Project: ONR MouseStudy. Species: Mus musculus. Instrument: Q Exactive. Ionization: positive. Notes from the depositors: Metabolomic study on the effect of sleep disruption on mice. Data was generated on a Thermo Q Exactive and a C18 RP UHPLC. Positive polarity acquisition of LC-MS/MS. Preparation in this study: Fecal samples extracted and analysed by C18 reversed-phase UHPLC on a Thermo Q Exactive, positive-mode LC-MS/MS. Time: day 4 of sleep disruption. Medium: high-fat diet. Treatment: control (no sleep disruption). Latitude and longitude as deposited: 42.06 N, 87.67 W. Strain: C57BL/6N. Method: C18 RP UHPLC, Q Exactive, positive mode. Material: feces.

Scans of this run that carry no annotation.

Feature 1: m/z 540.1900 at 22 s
mz_array = [70.065,84.081,86.097,116.071,129.102,132.102,133.998,136.075,182.081,233.128,281.110,355.147,409.980,411.175,412.179,429.184,430.187,540.192]
intensity_array = [280,282,1949,242,198,914,202,710,646,206,749,1175,198,2088,606,9999,2549,4758]

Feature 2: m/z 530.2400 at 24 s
mz_array = [70.066,86.097,87.100,132.102,133.105,135.066,152.057,153.076,159.028,160.031,176.065,204.086,236.113,275.075,279.094,286.029,300.086,398.124]
intensity_array = [182,7275,370,9999,772,298,331,576,2218,485,308,445,151,338,353,341,357,506]

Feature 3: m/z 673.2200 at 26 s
mz_array = [52.960,54.037,159.028,272.907,275.074,416.092,421.132,422.135,515.992]
intensity_array = [193,201,4336,248,1476,274,9999,2258,269]

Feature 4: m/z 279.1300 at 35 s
mz_array = [70.065,72.081,84.081,86.097,91.054,114.055,116.071,117.074,119.049,120.081,129.102,136.076,137.079,147.044,147.113,234.113,262.107,279.133]
intensity_array = [2046,280,348,823,402,468,9843,532,509,447,246,9999,993,373,224,453,740,1598]

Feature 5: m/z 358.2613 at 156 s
mz_array = [86.097,87.100,126.092,161.096,189.091,191.107,199.181,200.184,207.101,225.113,227.176,241.195,245.186,269.190,270.192,287.200,305.212,358.259]
intensity_array = [9999,534,470,842,564,470,3462,381,500,395,1629,560,871,2346,549,911,455,1106]

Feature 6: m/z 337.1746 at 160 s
mz_array = [70.065,86.097,120.081,124.076,126.022,136.076,147.117,148.076,164.071,165.074,165.127,166.087,182.081,183.085,193.123,296.149,300.126,318.135]
intensity_array = [363,452,262,1354,467,1137,258,155,9999,1120,159,564,9525,926,481,319,260,283]

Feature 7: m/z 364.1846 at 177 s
mz_array = [109.101,124.076,148.076,149.079,166.086,167.090,176.071,194.081,195.085,231.150,259.144,273.160,274.163,291.170,301.154,302.158,319.165,320.168]
intensity_array = [190,259,7402,721,9999,1045,179,4541,439,324,338,3982,705,943,4443,933,4240,888]

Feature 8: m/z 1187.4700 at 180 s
mz_array = [126.022,208.064,209.132,225.164,227.144,235.148,253.158,317.226,335.237,336.242,353.247,378.174,460.251,461.253,478.263,479.265,496.273,514.281]
intensity_array = [4333,3178,355,425,993,1075,1150,2192,9203,1678,1452,536,5644,1434,9999,1961,1677,2145]

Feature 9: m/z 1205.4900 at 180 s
mz_array = [126.022,208.064,209.133,227.143,253.158,317.227,335.237,336.240,353.248,460.252,461.255,478.262,479.267,496.274,514.284,515.287,531.308,532.312]
intensity_array = [3879,2389,529,1129,1153,2115,9999,1954,1367,6244,1589,8827,2685,2408,2766,691,2189,911]

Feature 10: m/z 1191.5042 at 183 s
mz_array = [126.022,159.117,199.148,208.064,209.133,213.164,227.143,227.179,241.195,319.242,320.246,337.252,338.256,462.268,463.271,480.278,481.281,498.289]
intensity_array = [3696,606,655,1459,1588,756,1656,638,506,2438,480,4926,984,9999,2447,2949,744,1534]

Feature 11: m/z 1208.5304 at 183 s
mz_array = [126.022,199.148,208.064,209.133,213.164,227.144,227.179,319.242,320.245,337.252,338.256,462.268,463.271,480.278,481.282,498.289,499.291,516.299]
intensity_array = [2966,467,1189,1205,632,1631,578,2156,488,5073,881,9999,2400,2749,688,2081,492,632]

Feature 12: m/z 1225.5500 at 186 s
mz_array = [126.022,159.116,199.148,208.064,209.133,213.164,227.144,319.243,320.246,337.253,338.256,462.267,463.270,480.278,481.281,498.289,499.291,516.300]
intensity_array = [2340,263,583,759,1180,302,1293,1798,278,4333,739,9999,2148,2407,468,1867,561,263]

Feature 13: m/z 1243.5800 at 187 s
mz_array = [126.022,159.118,208.064,209.133,227.145,241.196,319.241,320.245,337.252,338.256,462.267,463.271,464.273,480.278,481.283,498.289,499.291,516.299]
intensity_array = [2693,406,475,1125,1682,323,1787,315,5546,1409,9999,2827,321,2986,1188,1721,424,339]

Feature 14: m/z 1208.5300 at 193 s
mz_array = [126.022,159.117,199.148,208.063,209.132,227.143,227.179,319.242,320.247,337.253,338.256,343.166,462.267,463.272,480.276,481.280,498.287,499.291]
intensity_array = [2605,1028,319,432,1227,1521,310,1688,786,4021,884,976,9999,2710,3154,1180,2228,522]

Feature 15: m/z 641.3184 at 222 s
mz_array = [124.076,162.092,166.087,180.102,181.105,206.081,208.097,262.107,280.118,290.102,293.149,301.155,303.170,304.173,308.112,393.166,398.208,399.211]
intensity_array = [1985,1714,554,9999,1262,2973,1970,758,1581,588,630,528,4055,805,2624,631,2407,556]

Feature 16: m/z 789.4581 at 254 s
mz_array = [62.982,86.097,95.086,126.838,129.038,153.157,178.162,238.115,301.213,302.217,319.225,320.228,475.850,590.381,607.542]
intensity_array = [261,1017,251,237,248,254,268,252,9999,2212,3195,521,275,307,304]

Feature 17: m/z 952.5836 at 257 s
mz_array = [159.116,217.158,229.159,243.175,257.191,269.189,271.205,303.231,353.245,377.284,389.270,395.294,396.299,413.305,414.309,432.326,448.342,845.690]
intensity_array = [137,232,652,268,150,264,163,223,148,240,666,2084,196,9999,2279,131,566,154]

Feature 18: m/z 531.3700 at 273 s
mz_array = [50.935,70.065,84.914,95.086,136.159,140.068,141.072,159.118,345.236,446.546,491.208,513.357,531.373]
intensity_array = [120,186,163,251,175,6596,293,227,157,182,396,235,9999]

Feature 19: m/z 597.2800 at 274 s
mz_array = [126.022,162.055,175.148,180.102,181.105,190.050,201.165,208.061,215.180,303.170,304.174,305.186,319.241,337.254,339.268,462.268,464.283,465.286]
intensity_array = [1712,2783,377,9999,1918,1185,596,2881,309,493,500,593,334,550,434,954,3247,1068]

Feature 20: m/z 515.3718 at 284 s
mz_array = [95.086,109.101,125.071,126.022,126.066,197.134,411.225,429.231,429.284,445.230,447.242,463.236,464.245,465.252,470.258,488.269,493.248,515.373]
intensity_array = [165,117,497,327,6806,117,177,2939,142,333,9999,580,165,8925,136,152,854,7089]

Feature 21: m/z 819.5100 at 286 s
mz_array = [56.065,271.038,314.670,413.265,429.240,430.244,447.243,448.244,465.250,466.254,472.307,613.811,642.263]
intensity_array = [135,151,177,162,9999,2286,2517,462,705,225,156,155,157]

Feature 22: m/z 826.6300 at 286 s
mz_array = [309.256,355.263,373.273,374.278,391.285,392.289,413.266,414.270,435.248,436.251,436.343,437.255,437.344,492.407]
intensity_array = [665,621,1095,293,1278,127,950,148,9999,3266,6801,400,1650,173]

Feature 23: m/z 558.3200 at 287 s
mz_array = [59.050,81.070,93.070,95.086,107.086,109.101,126.022,133.101,135.117,140.069,142.939,151.012,161.133,168.038,412.255,413.266,414.270,414.318]
intensity_array = [246,559,218,200,186,226,248,178,196,198,428,1289,181,3171,516,9999,2624,185]

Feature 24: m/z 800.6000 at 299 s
mz_array = [147.117,159.117,213.164,221.154,285.221,319.241,320.246,337.252,338.255,339.267,355.263,356.267,357.279,358.283,373.274,374.278,408.311,409.314]
intensity_array = [212,262,453,254,264,798,239,3667,1203,259,9999,3452,1824,507,6752,1957,7021,2416]

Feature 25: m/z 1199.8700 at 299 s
mz_array = [74.063,91.928,139.124,196.207,344.362,413.267,414.270,415.282,416.284,419.183,503.696,503.775]
intensity_array = [281,441,391,343,359,2272,622,9999,2732,651,429,399]

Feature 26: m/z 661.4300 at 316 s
mz_array = [70.065,81.070,89.060,121.101,126.022,170.151,229.155,230.158,242.284,514.562]
intensity_array = [5419,315,438,396,1317,290,9999,462,453,349]

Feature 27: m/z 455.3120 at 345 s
mz_array = [81.070,95.086,109.101,173.021,174.025,305.280,455.313]
intensity_array = [151,187,186,9999,818,149,3098]

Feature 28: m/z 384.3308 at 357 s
mz_array = [57.070,78.964,81.941,92.053,115.964,141.112,160.825,161.969,169.825,338.342,362.885,384.329]
intensity_array = [97,74,87,1023,150,84,83,123,105,120,91,9999]

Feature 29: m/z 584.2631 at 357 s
mz_array = [227.117,269.104,271.108,271.143,281.295,282.276,282.305,283.282,284.285,286.131,287.134,299.138,299.304,300.142,300.309,538.538,539.540,584.265]
intensity_array = [427,273,158,140,1545,4191,230,4065,518,2751,468,9999,1180,1127,1549,1557,181,651]

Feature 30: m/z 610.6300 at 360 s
mz_array = [74.097,79.929,252.129,281.295,282.277,299.305,309.325,310.309,311.314,327.338,463.919,565.561]
intensity_array = [1306,645,793,4209,9999,3413,1240,7338,1013,1732,851,2671]

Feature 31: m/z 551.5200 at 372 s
mz_array = [89.060,159.170,197.911,281.294,282.279,283.283,295.273,296.257,297.261,299.307,313.283,422.814,525.986,551.513]
intensity_array = [586,477,627,2265,9999,1109,3859,7489,2226,2297,1133,594,559,2007]

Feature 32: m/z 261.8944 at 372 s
mz_array = [78.992,91.926,96.922,128.985,134.843,152.985,154.980,156.979,170.995,172.991,176.001,177.995,194.011,195.015,196.006,201.076,238.002,239.997]
intensity_array = [258,356,288,408,320,578,726,421,2264,555,4011,2127,9999,1659,4746,387,2202,1704]

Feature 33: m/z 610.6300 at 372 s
mz_array = [114.103,135.843,281.296,282.278,283.282,299.306,309.326,310.309,311.314,327.337,565.567,566.571]
intensity_array = [620,644,2658,9999,812,2920,3711,8788,1240,2771,3188,888]

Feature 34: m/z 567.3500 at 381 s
mz_array = [69.070,81.070,95.086,115.964,123.117,126.022,165.091,166.094,203.107,205.122,281.295,282.276,283.283,300.309,310.308,311.312,312.317,441.335]
intensity_array = [348,391,349,402,411,2571,9999,497,431,2012,527,1900,1811,395,470,1940,354,390]

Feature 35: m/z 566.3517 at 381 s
mz_array = [69.070,81.070,95.086,109.101,126.022,165.091,166.095,191.106,203.107,205.123,281.294,282.278,283.280,299.306,309.325,310.310,311.314,327.336]
intensity_array = [530,383,414,370,2329,9999,989,368,910,2314,2790,7460,1927,1808,2595,7641,2125,1955]

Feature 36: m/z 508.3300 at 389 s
mz_array = [58.046,91.927,93.069,112.941,115.964,116.871,126.022,177.163,205.160,223.169,236.837,250.290,300.841,348.184]
intensity_array = [648,1191,643,655,793,727,9999,1276,853,2722,738,802,746,1356]

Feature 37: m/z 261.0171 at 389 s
mz_array = [81.034,107.060,128.985,136.087,152.000,152.984,170.995,176.000,177.004,184.974,194.011,195.014,201.078,202.985,214.985,219.989,238.001,239.006]
intensity_array = [314,411,263,258,278,1169,2023,4399,348,265,9999,757,367,327,337,270,3303,290]

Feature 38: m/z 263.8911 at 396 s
mz_array = [57.988,74.000,74.892,154.980,158.970,172.991,177.996,196.006,197.009,198.005,239.997]
intensity_array = [557,572,589,994,1127,2868,3469,9999,1044,2252,1593]

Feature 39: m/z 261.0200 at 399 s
mz_array = [81.034,107.060,128.984,132.991,152.001,152.985,156.980,170.995,176.001,184.975,194.011,195.014,214.985,217.027,219.991,238.001,239.004,244.118]
intensity_array = [299,369,411,267,356,1715,255,2235,4177,357,9999,796,296,248,254,3025,291,267]

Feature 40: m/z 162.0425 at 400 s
mz_array = [91.964,101.000,109.010,110.005,114.957,114.980,118.015,119.010,119.060,121.016,122.071,132.991,133.975,134.986,135.091,139.027,157.986,162.043]
intensity_array = [376,425,985,9999,1092,4043,963,4038,539,5048,1394,5331,512,508,423,4899,2976,5585]

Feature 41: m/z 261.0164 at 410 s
mz_array = [107.060,128.984,150.066,152.001,152.984,156.979,170.995,171.999,176.000,177.005,178.988,194.011,195.015,201.077,214.985,219.991,238.001,239.004]
intensity_array = [351,281,215,218,1064,254,1614,228,3547,295,216,9999,809,400,406,440,3420,238]

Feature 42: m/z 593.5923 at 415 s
mz_array = [199.023,252.864,277.030,290.026,309.327,310.308,311.313,327.335,328.341,575.983,593.590]
intensity_array = [415,404,540,454,3298,9999,2773,1587,460,452,528]

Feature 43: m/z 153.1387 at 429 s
mz_array = [78.999,88.004,89.002,90.001,97.010,98.007,100.014,101.011,110.071,111.020,112.018,115.964,116.972,117.959,126.066,133.975,138.980,153.139]
intensity_array = [691,9999,5844,882,3974,2484,2102,1765,1300,1254,912,1539,590,838,741,998,865,6855]

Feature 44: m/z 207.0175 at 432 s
mz_array = [83.061,84.044,115.964,124.087,125.071,125.090,133.975,148.087,149.071,150.066,156.991,165.077,165.114,165.991,166.097,166.117,184.002,190.098]
intensity_array = [1538,295,5849,2590,387,204,1636,1893,1428,608,225,282,9999,469,2820,737,723,570]

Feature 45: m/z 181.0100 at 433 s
mz_array = [57.935,98.961,114.956,115.964,116.972,117.980,125.972,132.967,138.102,139.087,139.098,139.988,140.082,140.996,141.066,148.962,164.082,171.978]
intensity_array = [355,829,337,202,9999,185,525,234,309,158,274,8285,409,1586,327,633,524,485]

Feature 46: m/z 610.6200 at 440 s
mz_array = [183.806,245.730,281.295,282.278,283.281,299.305,309.326,310.309,311.313,327.335,370.766,397.077,565.565]
intensity_array = [663,638,3481,9999,868,3567,4067,8651,1398,1300,649,687,1449]

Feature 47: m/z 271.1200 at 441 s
mz_array = [53.893,64.978,135.003,148.087,149.071,162.998,225.109,226.115,230.140,231.124]
intensity_array = [273,427,358,431,1239,568,380,380,9999,4605]

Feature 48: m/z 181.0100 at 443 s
mz_array = [57.935,98.961,114.956,115.964,116.972,117.980,122.071,125.972,138.103,139.087,139.098,139.988,140.082,140.996,141.066,148.962,164.082,171.978]
intensity_array = [348,848,447,195,9999,221,214,576,676,217,392,9013,598,1699,470,671,406,402]

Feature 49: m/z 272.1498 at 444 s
mz_array = [64.978,90.977,107.060,124.087,135.003,148.086,149.071,162.998,190.097,214.098,230.140,231.124,231.144,232.069,232.128,272.150]
intensity_array = [293,132,150,228,151,196,633,279,184,160,5209,2347,610,2046,219,9999]

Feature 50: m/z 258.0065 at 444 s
mz_array = [80.948,87.977,90.977,104.008,105.004,105.011,106.998,107.061,124.087,147.014,148.010,155.965,173.084,185.923,190.020,200.081,216.112,216.976]
intensity_array = [169,9999,897,7826,1042,191,120,274,144,1899,507,262,126,117,2379,193,142,130]

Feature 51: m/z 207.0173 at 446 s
mz_array = [83.061,84.045,107.060,115.964,124.087,125.071,133.975,148.087,149.060,149.071,150.066,164.118,165.114,166.098,166.117,167.081,184.002,190.097]
intensity_array = [1615,393,351,3657,2827,532,995,2287,427,1017,800,353,9999,3420,648,429,492,1049]

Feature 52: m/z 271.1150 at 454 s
mz_array = [53.034,64.978,90.976,124.087,135.003,148.087,149.071,162.998,228.111,230.091,230.140,230.163,231.124,271.115]
intensity_array = [141,333,364,1100,1466,960,749,1064,181,255,9999,362,4274,8949]

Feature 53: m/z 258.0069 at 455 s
mz_array = [80.948,87.977,90.977,104.008,105.004,122.019,147.014,148.009,155.965,176.082,190.020,200.119,223.094]
intensity_array = [507,9999,1069,8095,878,119,1716,394,159,147,1986,136,103]

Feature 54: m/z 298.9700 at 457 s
mz_array = [80.948,87.977,89.060,90.977,95.010,104.008,118.054,133.086,135.003,147.014,162.998,164.002,184.889,190.020,230.985,283.177,285.064,296.807]
intensity_array = [195,1299,287,3735,223,924,157,251,233,233,9999,327,1168,747,272,166,175,162]

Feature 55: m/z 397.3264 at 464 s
mz_array = [79.973,80.948,90.976,98.879,107.895,190.112,204.931,248.898,296.745,321.326,337.178,379.314,380.317,397.324]
intensity_array = [135,362,152,133,135,152,154,262,143,242,186,9999,3305,5659]
